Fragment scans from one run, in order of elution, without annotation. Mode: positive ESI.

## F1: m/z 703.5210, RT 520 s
strong (>30%): 122.096 703.512
medium (5-30%): 123.092 158.962 175.120 186.020 214.820 226.952 459.318 591.386 592.383 661.447 661.534 700.131 701.435 701.458 701.476 701.515

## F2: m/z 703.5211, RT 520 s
strong (>30%): 121.091 122.097 227.195 236.061 247.139 349.125 350.141 418.247 461.239 473.303 479.268 481.229 591.380 634.755 658.450 665.398 701.436 701.511

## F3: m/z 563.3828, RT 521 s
strong (>30%): 561.394 563.379
medium (5-30%): 158.958 171.095 226.945 227.117 251.153 278.012 313.191 374.301 414.859 429.276 437.330 460.133 515.322 538.973 560.400 561.337

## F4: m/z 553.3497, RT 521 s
strong (>30%): 441.215 497.276 498.286
medium (5-30%): 181.042 232.915 268.224 272.951 289.291 437.825 442.220 480.273 496.769 499.283 501.269 550.573 551.361 551.420 551.626

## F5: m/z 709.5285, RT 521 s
strong (>30%): 122.097 474.308 586.422 707.477
medium (5-30%): 101.892 107.071 123.095 226.955 251.090 277.223 386.204 396.928 418.250 474.351 475.307 531.370 587.441 661.462

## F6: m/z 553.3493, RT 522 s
strong (>30%): 441.220 497.278 498.284
medium (5-30%): 123.935 124.120 189.165 202.179 273.103 282.879 357.152 365.182 442.225 443.219 499.275 509.408 533.448 551.359 551.408

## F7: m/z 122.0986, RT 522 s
strong (>30%): 92.053 106.065 107.074 108.070 120.083
medium (5-30%): 104.037 104.051 105.940 108.098 118.068

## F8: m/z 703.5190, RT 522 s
strong (>30%): 122.096 226.951 479.262 591.388 703.509
medium (5-30%): 213.111 229.135 293.181 302.150 351.155 480.271 548.385 558.842 592.390 654.921 663.414 669.935 701.770

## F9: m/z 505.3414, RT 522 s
strong (>30%): 93.079 226.953 229.129 243.132 251.163 286.816 293.123 301.199 303.150 345.191 352.122 352.809 391.263 397.222 437.255 490.063 498.479 503.326

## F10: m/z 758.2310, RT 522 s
strong (>30%): 147.068 149.042 225.039 267.007 281.051 299.060 301.065 341.013 345.978 355.072 359.026 416.034
medium (5-30%): 175.121 207.042 208.038 216.097 326.959 362.023

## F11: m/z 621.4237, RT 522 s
strong (>30%): 184.887 191.147 315.063 317.049 319.044 333.065 333.965 335.070 336.056 340.357 410.150 494.829 521.220 521.256 522.233 619.405
medium (5-30%): 523.213 617.886

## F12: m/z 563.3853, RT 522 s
strong (>30%): 183.118 225.074 238.115 252.866 313.202 343.242 372.171 389.261 414.251 447.313 503.437 516.344 523.387 529.154 560.402 561.288 561.409 561.519

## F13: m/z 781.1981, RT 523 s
strong (>30%): 122.098 129.986 223.075 226.950 233.077 299.073 356.081 359.027 778.571 779.280 779.506
medium (5-30%): 103.051 123.102 305.021 562.882 778.064 779.029 779.458

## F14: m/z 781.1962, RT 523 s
strong (>30%): 781.192
medium (5-30%): 122.075 122.096 123.097 195.141 225.036 266.995 299.057 301.064 343.012 356.076 357.065 373.098 503.300 582.371 778.569 778.993 779.529

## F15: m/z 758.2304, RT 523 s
strong (>30%): 117.088 147.068 149.046 221.083 225.034 281.047 282.051 299.060 302.058 324.989 341.022 359.031 360.036 415.044 416.040 430.089 650.463 756.515

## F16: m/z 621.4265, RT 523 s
strong (>30%): 315.053 621.419
medium (5-30%): 135.889 165.093 172.115 175.956 191.136 287.109 335.072 340.379 409.137 411.136 466.023 480.209 522.227 539.386 551.434 619.396

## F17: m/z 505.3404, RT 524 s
strong (>30%): 505.333
medium (5-30%): 135.115 149.118 157.099 165.073 173.129 206.127 225.008 230.115 239.160 266.142 279.176 313.192 314.190 447.297 458.296 502.349 502.406

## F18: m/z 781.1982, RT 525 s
strong (>30%): 122.095 781.187
medium (5-30%): 158.968 167.057 223.065 281.055 299.066 299.316 322.138 341.022 356.065 357.066 357.074 360.024 429.083 663.468 714.477 779.497

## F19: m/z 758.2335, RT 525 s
strong (>30%): 110.037 132.155 149.047 207.032 225.036 281.056 283.046 285.004 299.061 300.064 341.018 344.984 359.029 360.025 415.043 416.045 418.981 430.093

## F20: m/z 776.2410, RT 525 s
strong (>30%): 149.046 150.042 207.031 223.063 224.069 225.043 225.063 266.999 281.051 285.011 299.065 355.069 356.071 358.065 359.024 360.029 429.091 537.395

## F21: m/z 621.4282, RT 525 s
strong (>30%): 240.956 579.341 621.425
medium (5-30%): 168.935 190.942 201.953 237.096 242.953 243.961 315.057 333.065 409.146 410.147 522.230 577.327 578.331 619.408 619.458

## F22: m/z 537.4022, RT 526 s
strong (>30%): 537.394
weak (<5%): 57.026 82.970 136.107 145.072 199.084 265.094 281.061 282.280 303.826 309.966 310.990 331.840 344.193 369.207 475.008 532.120 535.474

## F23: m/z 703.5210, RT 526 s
strong (>30%): 479.259 591.384 592.388
medium (5-30%): 45.985 115.077 171.100 332.874 392.297 461.257 462.277 480.242 480.269 589.302 593.384 633.082 655.966 699.970 700.958

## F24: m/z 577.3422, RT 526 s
strong (>30%): 123.101 240.959 242.956 265.889 409.150 575.401 577.349
medium (5-30%): 122.061 122.098 168.935 178.930 186.946 378.967 411.143 412.176 448.379 544.319 557.460

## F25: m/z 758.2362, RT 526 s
strong (>30%): 149.048 221.083 281.048 299.059 341.014 355.061 359.035
medium (5-30%): 207.032 225.043 239.094 285.005 300.064 344.975 361.020 429.090 430.087 475.005 476.010

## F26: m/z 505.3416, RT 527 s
strong (>30%): 503.292 505.335
medium (5-30%): 150.091 171.066 173.129 174.128 187.151 210.100 231.221 233.114 237.743 332.087 428.674 466.333 490.363 501.367 502.392 503.343

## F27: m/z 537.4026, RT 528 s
strong (>30%): 93.982 129.081 149.044 179.183 190.869 216.981 282.283 311.282 312.984 350.268 369.203 370.209 371.189 465.769 503.277 506.304 506.519 535.394

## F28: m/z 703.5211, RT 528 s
strong (>30%): 479.260 591.387
medium (5-30%): 253.107 279.163 349.137 367.134 396.929 461.252 480.263 517.297 535.322 592.393 593.400 621.279 645.371 664.334 692.170 701.557

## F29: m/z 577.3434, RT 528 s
strong (>30%): 240.959
medium (5-30%): 95.861 111.117 121.109 170.933 186.951 201.922 206.973 222.947 241.959 242.958 273.175 409.153 411.147 412.144 479.206 575.417 577.338

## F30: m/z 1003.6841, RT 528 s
strong (>30%): 331.121 377.128 637.401 944.658 1001.696 1003.671
medium (5-30%): 341.108 349.129 359.115 395.129 403.212 452.210 634.415 660.348 831.520 883.633 941.700 943.626

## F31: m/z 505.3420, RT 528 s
strong (>30%): 142.060 147.117 164.110 173.126 177.159 210.086 275.268 329.697 350.391 383.362 393.265 415.955 465.211 487.331 502.437 503.250 503.326 503.442

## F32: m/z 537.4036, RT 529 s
strong (>30%): 121.107 162.939 175.159 183.855 223.244 260.147 266.867 278.820 289.356 369.207 389.403 430.279 466.990 490.474 490.963 512.801 535.082 535.336

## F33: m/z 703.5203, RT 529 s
strong (>30%): 479.263 480.268 591.386 592.383 593.414 701.451
medium (5-30%): 142.157 323.093 367.141 388.375 405.196 460.296 536.768 571.405 644.406 647.451 648.515 701.416

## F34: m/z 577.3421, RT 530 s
strong (>30%): 240.959 242.959
medium (5-30%): 62.889 120.082 168.936 170.937 180.938 186.949 227.214 243.126 306.159 407.667 409.149 411.140 480.480 575.354 575.385 575.423

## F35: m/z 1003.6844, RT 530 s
strong (>30%): 179.064 264.094 285.117 287.128 297.113 305.146 313.104 331.122 332.121 342.179 372.168 377.127 395.132 433.203 884.610 943.631 1000.698 1001.729

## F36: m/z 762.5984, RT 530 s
strong (>30%): 149.063 221.075 235.151 242.124 262.136 281.081 282.053 290.210 296.102 380.213 391.279 392.281 426.213 492.330 494.356 606.485 650.459 759.553

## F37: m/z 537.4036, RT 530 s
strong (>30%): 95.091 102.948 108.079 117.014 124.081 148.115 163.152 188.066 215.129 319.798 369.210 370.218 417.299 431.419 459.941 480.178 534.326 535.386

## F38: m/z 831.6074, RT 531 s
strong (>30%): 101.062 221.090 222.088 279.132 281.050 345.080 351.125 447.307 514.315 563.401 589.332 592.388 607.206 607.344 719.388 719.467 809.543 830.029

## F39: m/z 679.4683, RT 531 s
strong (>30%): 181.047 235.058 439.209 679.460
medium (5-30%): 61.992 135.080 153.053 161.057 166.125 182.049 207.056 251.043 325.077 429.272 437.301 496.261 567.315 677.489

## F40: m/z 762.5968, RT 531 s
strong (>30%): 107.049 189.132 220.133 234.148 249.149 260.125 266.837 280.149 288.122 290.206 318.199 380.202 392.277 448.337 506.451 650.460 760.387 760.583

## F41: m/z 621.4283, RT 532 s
strong (>30%): 240.956 242.955 411.140
medium (5-30%): 80.936 168.935 170.938 222.950 224.946 409.149 410.144 453.123 455.223 577.334 578.333 579.322 618.424 619.397 619.477

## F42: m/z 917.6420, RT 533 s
strong (>30%): 917.630
medium (5-30%): 135.118 169.204 245.082 311.113 333.093 347.225 402.023 451.963 560.319 677.991 703.531 709.450 790.001 858.590 858.634 913.707 914.658

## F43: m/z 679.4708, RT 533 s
strong (>30%): 163.072 166.104 181.039 189.061 207.066 235.058 360.280 430.728 497.279 522.849 551.319 557.177 567.318 568.362 626.393 642.611 677.433 677.475

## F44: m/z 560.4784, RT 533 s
strong (>30%): 97.098 104.997 107.088 117.086 133.108 140.081 140.895 240.266 290.162 355.179 399.251 426.270 473.319 513.390 521.376 524.894 556.862 558.432

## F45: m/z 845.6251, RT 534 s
strong (>30%): 107.047 121.063 187.074 251.091 261.073 263.089 279.090 297.092 522.390 537.399 561.339 581.860 588.620 737.502 843.561
medium (5-30%): 189.787 278.723 808.034

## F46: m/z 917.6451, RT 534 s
strong (>30%): 87.108 133.057 171.139 245.072 287.094 303.143 351.102 504.253 504.303 619.296 633.353 693.379 745.485 805.492 805.514 857.609 862.544 915.649

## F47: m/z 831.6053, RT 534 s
strong (>30%): 831.593
medium (5-30%): 133.099 150.045 219.179 221.111 225.044 277.107 285.008 307.078 314.101 533.275 580.028 597.909 607.346 647.298 719.467 721.483 828.624

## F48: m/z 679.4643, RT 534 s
strong (>30%): 679.457
medium (5-30%): 144.846 163.048 163.072 181.050 235.060 279.145 309.154 343.075 343.130 402.743 465.326 496.299 497.244 567.300 607.348 676.476 677.428

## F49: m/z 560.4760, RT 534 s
strong (>30%): 105.000 113.134 123.103 124.121 125.050 163.147 188.146 250.901 284.175 286.168 298.222 330.956 429.268 430.283 513.796 556.858 557.403 557.440

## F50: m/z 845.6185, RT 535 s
strong (>30%): 149.061 174.065 218.120 220.071 233.079 234.091 251.090 280.108 297.101 305.181 526.794 537.394 670.368 673.450 773.602 785.584 818.544 840.216

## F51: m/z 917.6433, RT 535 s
strong (>30%): 240.081 296.098 343.902 393.269 431.287 504.268 542.682 633.350 677.984 789.999 805.471 805.515 806.489 808.513 858.624 863.638 914.654 915.667

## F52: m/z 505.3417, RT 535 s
strong (>30%): 123.121 146.085 161.138 183.097 196.121 199.098 286.209 306.159 343.197 397.244 421.242 436.249 443.328 447.469 471.262 489.755 502.522 503.366

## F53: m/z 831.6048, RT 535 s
strong (>30%): 719.467 720.490 828.540 831.602
medium (5-30%): 123.106 147.083 157.113 167.035 225.142 263.128 267.091 291.201 316.225 372.191 512.359 567.657 607.356 609.357

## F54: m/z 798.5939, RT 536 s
strong (>30%): 795.542 796.546 798.585
medium (5-30%): 165.096 219.094 227.195 252.098 301.216 376.176 403.143 423.261 538.407 543.369 556.328 574.334 625.414 687.466 794.560

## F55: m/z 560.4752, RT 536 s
strong (>30%): 109.097 133.101 202.171 216.176 219.213 312.196 343.858 349.297 352.944 360.319 367.170 447.301 463.872 471.417 521.371 539.427 558.443 558.664

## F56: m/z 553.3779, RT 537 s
strong (>30%): 313.183 550.626 551.379 551.479 551.691
medium (5-30%): 109.097 121.091 124.952 127.032 197.123 203.129 204.863 247.052 255.189 313.329 314.182 369.202 551.627

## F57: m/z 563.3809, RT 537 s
strong (>30%): 563.379
medium (5-30%): 130.158 193.117 201.173 203.174 208.135 299.206 317.114 342.284 387.262 391.263 419.168 488.316 548.297 552.018 560.394 561.389 561.486

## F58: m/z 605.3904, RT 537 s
strong (>30%): 537.393 538.400
medium (5-30%): 54.004 107.970 133.101 161.181 277.220 301.939 339.891 445.329 481.252 484.392 495.286 563.422 565.412 565.449 603.394 603.463

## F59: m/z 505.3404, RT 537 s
strong (>30%): 187.145 197.845 216.173 245.309 254.252 256.175 286.907 317.241 337.247 375.003 392.232 414.819 414.957 467.330 502.380 503.278 503.312 503.369

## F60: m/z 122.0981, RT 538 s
strong (>30%): 106.065 107.072 108.074 122.099
medium (5-30%): 45.067 64.891 103.053 105.950 107.051 120.082

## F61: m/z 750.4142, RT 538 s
strong (>30%): 709.381 710.387 711.377
medium (5-30%): 333.069 387.208 417.857 487.192 529.004 537.399 653.320 693.355 694.347 695.342 696.353 712.391 713.395 747.156
weak (<5%): 571.225

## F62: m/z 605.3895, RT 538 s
strong (>30%): 537.392 538.401
medium (5-30%): 221.082 226.956 240.954 331.055 395.159 426.375 466.307 517.363 535.676 537.008 539.403 540.404 545.403 557.419 602.435 603.409

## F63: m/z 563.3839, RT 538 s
strong (>30%): 294.922 563.377
medium (5-30%): 121.091 143.018 145.072 158.963 163.122 163.145 177.096 287.126 349.889 418.342 425.254 497.525 525.419 561.404 561.477 561.868

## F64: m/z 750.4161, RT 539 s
strong (>30%): 709.379 710.380 711.379
medium (5-30%): 331.142 387.208 471.148 693.352 694.345 695.337 712.380
weak (<5%): 487.181 631.419 638.303 655.317 709.248 713.381 730.982 748.540

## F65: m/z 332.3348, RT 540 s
strong (>30%): 66.067 91.057 107.074 147.107 167.068 180.101 191.029 198.125 216.170 226.944 233.092 240.270 241.270 244.213 245.119 246.123 276.164 315.157

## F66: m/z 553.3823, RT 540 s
strong (>30%): 199.112 215.118 223.059 235.169 269.154 296.324 298.350 301.289 329.889 364.346 373.132 381.113 393.317 507.376 547.170 550.616 551.355 551.438

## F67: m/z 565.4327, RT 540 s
strong (>30%): 158.965 563.376 565.424
medium (5-30%): 151.154 182.892 225.887 226.949 263.163 313.329 368.441 426.654 429.297 447.246 478.283 480.353 521.382 561.867 562.337

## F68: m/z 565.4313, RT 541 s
strong (>30%): 158.965 226.951 563.375 563.443
medium (5-30%): 126.053 199.137 251.119 290.196 313.276 343.212 349.285 397.226 462.305 488.293 524.399 535.362 562.357 562.380

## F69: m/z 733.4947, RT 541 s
strong (>30%): 158.960 177.098 205.086 207.108 233.083 235.096 279.088 513.251 561.338 617.386 673.478
medium (5-30%): 169.187 189.085 270.976 464.172 571.371 683.359 731.519

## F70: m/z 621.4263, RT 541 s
strong (>30%): 170.940 186.952 222.946 229.861 240.961 241.964 242.953 316.324 320.201 409.152 410.144 411.143 538.373 553.304 577.329 578.344 579.331
medium (5-30%): 226.952

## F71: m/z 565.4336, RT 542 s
strong (>30%): 158.962 226.951 563.373 565.430
medium (5-30%): 107.084 145.934 158.905 161.014 209.103 271.904 307.124 421.731 452.308 497.257 501.016 525.407 562.873 563.303

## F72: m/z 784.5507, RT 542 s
strong (>30%): 122.097
medium (5-30%): 106.066 106.143 107.075 108.077 117.954 121.100 123.095 124.083 186.052 216.932 401.937 487.837 495.273 496.263 551.323 607.395
weak (<5%): 73.959

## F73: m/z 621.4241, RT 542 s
strong (>30%): 621.421
medium (5-30%): 168.935 169.946 214.010 226.950 240.959 242.958 285.099 409.143 411.148 473.295 495.251 577.327 578.328 579.339 581.334 618.427 619.397

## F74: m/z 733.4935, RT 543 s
strong (>30%): 116.063 158.960 164.945 174.123 189.091 190.781 203.234 215.068 221.085 233.080 265.958 279.088 297.091 449.209 561.351 673.458 691.412 731.510

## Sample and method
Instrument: maXis
This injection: extract: methanol; run type: standard; dose: 10 µM
Study: NIH Pharmacologically Active Library
